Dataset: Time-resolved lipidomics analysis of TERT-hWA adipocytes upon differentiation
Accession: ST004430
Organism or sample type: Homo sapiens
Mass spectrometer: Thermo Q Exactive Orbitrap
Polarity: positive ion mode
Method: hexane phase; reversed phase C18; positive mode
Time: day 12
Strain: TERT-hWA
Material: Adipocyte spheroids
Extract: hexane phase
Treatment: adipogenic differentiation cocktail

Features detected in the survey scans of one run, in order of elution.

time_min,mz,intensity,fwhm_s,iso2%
0.90,300.1418,1.9e5,13,-
0.90,299.1106,1.9e5,11,-
0.90,310.2227,1.6e5,16,-
0.90,304.8947,1.4e5,10,-
0.90,302.1595,1.4e5,11,-
0.90,293.1966,1.3e5,13,-
0.90,294.1551,1.1e5,16,-
0.90,306.2285,6.9e4,19,-
0.90,269.1378,6.4e4,16,-
0.90,288.1808,5.8e4,35,-
0.90,292.1757,4.6e4,13,-
0.90,286.9582,3.5e4,40,-
0.95,308.1707,2.9e5,11,-
0.95,330.1914,1.7e5,11,-
0.95,300.2781,7.5e4,27,-
0.95,290.1965,6.5e4,35,-
0.95,274.1651,4.7e4,32,-
0.95,362.2172,3.7e4,16,-
0.99,372.0663,3.3e5,11,-
0.99,374.0633,3.1e5,11,-
0.99,300.2536,1.3e5,11,-
0.99,304.1762,1.3e5,13,-
0.99,376.0603,1.1e5,11,-
0.99,332.2434,1.0e5,27,-
0.99,322.2589,7.3e4,13,-
0.99,304.2121,6.9e4,24,-
0.99,344.2433,6.8e4,8,-
0.99,376.2334,6.8e4,11,-
0.99,302.2329,6.4e4,30,-
0.99,330.2641,5.8e4,49,-
0.99,270.2067,5.8e4,16,-
0.99,298.2378,5.7e4,11,-
0.99,318.2278,5.7e4,38,-
0.99,332.2067,5.7e4,29,-
0.99,386.2540,5.5e4,46,-
0.99,294.2279,5.5e4,21,-
0.99,338.2326,5.2e4,19,-
0.99,280.2484,4.5e4,13,-
0.99,374.2179,4.3e4,11,-
0.99,346.2591,4.0e4,35,-
